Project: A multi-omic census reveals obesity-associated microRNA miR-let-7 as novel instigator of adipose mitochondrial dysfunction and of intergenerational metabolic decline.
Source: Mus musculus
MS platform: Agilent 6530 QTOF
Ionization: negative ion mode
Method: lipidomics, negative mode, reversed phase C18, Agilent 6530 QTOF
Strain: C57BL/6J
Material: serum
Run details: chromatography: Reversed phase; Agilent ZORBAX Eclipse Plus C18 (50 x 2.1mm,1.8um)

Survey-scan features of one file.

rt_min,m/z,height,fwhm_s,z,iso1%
8.71,284.989,1.1e3,13,-,-
8.71,713.645,1.4e3,6,-,-
8.71,649.005,1.3e3,5,-,-
8.71,171.136,1.1e3,9,-,-
8.72,447.027,1.5e3,16,-,-
8.72,730.643,1.5e3,8,1,63
8.72,225.014,1.4e3,8,-,-
8.72,712.664,1.4e3,3,-,-
8.72,240.096,1.2e3,14,-,-
8.73,694.668,2.7e3,8,1,44
8.73,283.031,2.7e3,27,-,-
8.73,776.635,1.6e3,14,1,57
8.74,780.706,2.1e3,10,1,57
8.75,700.621,1.1e3,11,1,53
8.76,808.663,1.7e3,11,-,-
8.76,526.989,1.5e3,53,-,-
8.76,160.059,1.3e3,40,-,-
8.76,757.670,1.1e3,10,-,-
8.76,209.005,2.9e3,344,-,-
8.76,269.088,1.8e3,42,-,-
8.76,401.137,1.2e3,12,-,-
8.77,282.251,1.7e3,43,-,-
8.77,240.980,1.3e3,7,-,-
8.78,499.174,1.1e3,6,-,-
8.79,367.002,1.3e3,9,-,-
8.80,253.031,1.8e3,55,-,-
8.80,711.658,1.5e3,4,-,-
8.80,159.113,1.1e3,3,-,-
8.81,389.026,1.1e3,7,-,-
8.81,305.217,2.4e3,15,-,-
8.83,223.140,2.4e3,7,-,-
8.83,288.008,1.5e3,4,-,-
8.83,605.005,1.2e3,5,-,-
8.85,447.032,1.4e3,7,-,-
8.85,423.129,1.3e3,4,-,-
8.85,482.152,1.3e3,31,-,-
8.86,335.031,1.5e3,2,-,-
8.86,454.118,1.4e3,21,-,-
8.86,478.987,1.2e3,8,-,-
8.86,101.002,2.2e3,9,-,-
8.86,489.286,1.4e3,7,-,-
8.86,523.004,1.4e3,28,-,-
8.87,284.988,1.3e3,4,-,-
8.87,375.177,1.3e3,21,-,-
8.88,159.075,1.8e3,3,-,-
8.88,956.978,1.7e3,113,-,-
8.89,233.029,1.2e3,19,-,-
8.89,269.246,1.2e3,14,-,-
8.90,301.009,1.3e3,8,-,-
8.90,299.142,1.2e3,5,-,-
8.90,192.960,1.2e3,15,-,-
8.90,240.097,1.1e3,12,-,-
8.91,155.001,2.5e3,53,-,-
8.91,155.028,1.5e3,14,-,-
8.91,159.110,1.4e3,12,-,-
8.91,409.310,1.6e3,91,-,-
8.91,366.996,1.6e3,6,-,-
8.91,454.121,1.5e3,4,-,-
8.91,687.011,1.1e3,4,-,-
8.91,134.046,1.1e3,41,-,-
8.92,447.027,1.5e3,6,-,-
8.92,311.170,1.1e3,3,-,-
8.93,98.941,1.3e3,27,-,-
8.94,217.121,2.5e3,10,-,-
8.94,852.691,1.2e3,9,1,56
8.94,337.227,1.2e3,4,-,-
8.94,499.033,1.1e3,12,-,-
8.95,240.978,1.5e3,39,-,-
8.95,774.672,1.3e3,9,1,71
8.96,381.225,1.2e3,16,-,-
8.96,401.133,1.1e3,9,-,-
8.96,203.026,1.7e3,11,-,-
8.97,253.033,1.5e3,6,-,-
8.97,567.012,1.3e3,3,-,-
8.97,706.667,1.1e3,9,-,-
8.98,489.281,1.3e3,12,-,-
8.98,227.201,1.2e3,39,-,-
8.99,363.250,1.1e3,85,-,-
9.00,138.020,1.3e3,34,-,-
9.00,560.991,1.1e3,35,-,-
9.00,768.706,1.7e3,10,1,56
9.00,415.306,1.6e3,187,-,-
9.00,353.204,1.6e3,14,-,-
9.00,725.681,1.2e3,8,-,-
9.01,822.677,1.2e3,11,-,-
9.02,276.992,3.2e3,356,-,-
9.02,505.498,2.9e3,7,1,43
9.02,708.674,1.7e3,17,-,-
9.03,403.005,2.0e3,70,-,-
9.03,269.089,1.8e3,7,-,-
9.03,219.006,1.7e3,36,-,-
9.03,288.016,1.6e3,3,-,-
9.03,134.045,1.2e3,42,-,-
9.04,155.005,2.4e3,9,-,-
9.04,520.966,1.5e3,21,-,-
9.04,337.231,1.4e3,5,-,-
9.04,181.071,1.3e3,37,-,-
9.04,403.120,1.3e3,23,-,-
9.04,311.166,1.2e3,9,-,-
9.05,305.214,2.6e3,6,-,-
9.05,375.182,1.1e3,8,-,-
9.05,745.000,1.1e3,33,-,-
9.05,223.140,2.6e3,9,-,-
9.05,605.003,1.4e3,38,-,-
9.05,955.021,1.1e3,47,-,-
9.06,528.447,1.1e3,19,-,-
9.06,233.033,1.1e3,7,-,-
9.07,248.961,3.2e3,181,-,-
9.07,447.032,1.6e3,9,-,-
9.09,155.002,2.0e3,3,-,-
9.09,440.999,1.7e3,39,-,-
9.09,375.176,1.2e3,7,-,-
9.10,353.203,1.7e3,6,-,-
9.10,146.969,1.3e3,10,-,-
9.11,736.681,1.9e3,10,-,-
9.11,284.989,1.3e3,6,-,-
9.11,198.975,1.3e3,15,-,-
9.11,487.303,1.2e3,44,-,-
9.13,694.667,1.1e3,11,-,-
9.14,687.003,1.1e3,12,-,-
9.15,520.970,1.2e3,4,-,-
9.15,481.167,1.1e3,16,-,-
9.15,155.005,2.2e3,4,-,-
9.15,179.057,1.7e3,71,-,-
9.15,182.989,1.2e3,32,-,-
9.15,202.986,1.1e3,14,-,-
9.16,283.031,3.2e3,17,-,-
9.16,305.212,2.5e3,7,-,-
9.16,297.083,1.8e3,76,-,-
9.16,340.124,1.6e3,65,-,-
9.16,352.213,1.4e3,65,-,-
9.17,217.121,2.5e3,2,-,-
9.17,202.029,1.5e3,5,-,-
9.18,321.002,2.2e3,81,-,-
9.18,684.978,1.1e3,20,-,-
9.19,983.011,1.3e3,10,-,-
9.19,423.131,1.2e3,12,-,-
9.20,225.018,1.6e3,4,-,-
9.20,447.031,1.4e3,4,-,-
9.20,478.988,1.3e3,36,-,-
9.20,101.004,2.4e3,8,-,-
9.20,499.169,1.5e3,52,-,-
9.20,238.996,1.4e3,12,-,-
9.20,375.179,1.3e3,16,-,-
9.21,752.711,2.9e3,7,1,45
9.22,753.712,1.4e3,8,1,50
9.22,239.001,1.2e3,4,-,-
9.23,221.002,1.7e3,8,-,-
9.23,234.975,1.2e3,42,-,-
9.24,447.022,1.5e3,3,-,-
9.24,337.230,1.3e3,10,-,-
9.24,160.058,1.2e3,13,-,-
9.24,782.723,2.8e3,9,-,-
9.24,305.163,2.1e3,6,-,-
9.24,739.699,1.6e3,12,1,37
9.24,567.009,1.6e3,52,-,-
9.24,720.686,1.5e3,7,-,-
9.25,220.999,1.6e3,37,-,-
9.25,390.000,1.2e3,7,-,-
9.25,146.971,1.2e3,9,-,-
9.25,758.678,1.1e3,12,1,70
9.26,836.699,1.4e3,9,1,72
9.26,159.111,1.2e3,15,-,-
9.26,374.020,1.1e3,12,-,-
9.27,722.700,2.4e3,11,1,55
9.27,309.174,2.1e3,69,-,-
9.27,808.736,1.8e3,9,-,-
9.27,447.030,1.8e3,6,-,-
9.27,225.012,1.6e3,3,-,-
9.27,758.673,1.3e3,10,1,61
9.27,785.700,1.2e3,7,-,-
9.27,241.214,1.1e3,9,-,-
9.28,253.035,1.7e3,10,-,-
9.28,423.137,1.5e3,3,-,-
9.28,101.019,1.4e3,5,-,-
9.28,375.175,1.1e3,6,-,-
9.28,285.002,1.1e3,3,-,-
9.29,269.090,1.8e3,11,-,-
9.29,783.724,1.5e3,10,-,-
9.29,288.020,1.7e3,5,-,-
9.30,219.005,1.7e3,3,-,-
9.30,142.116,1.2e3,6,-,-
9.30,487.302,1.2e3,11,-,-
9.31,100.999,2.1e3,6,-,-
9.31,155.027,1.4e3,4,-,-
9.31,809.740,1.1e3,10,-,-
9.32,401.135,1.1e3,7,-,-
9.33,504.999,1.8e3,94,-,-
9.33,197.963,1.5e3,47,-,-
9.33,956.975,1.4e3,2,-,-
9.34,499.033,1.5e3,24,-,-
9.34,217.122,2.7e3,8,-,-
9.34,366.997,1.7e3,8,-,-
9.34,219.009,1.5e3,5,-,-
9.34,423.132,1.3e3,3,-,-
9.34,202.029,1.3e3,6,-,-
9.36,150.999,1.5e3,91,-,-
9.37,197.050,2.5e3,177,-,-
9.37,225.017,1.5e3,4,-,-
9.37,181.069,1.5e3,3,-,-
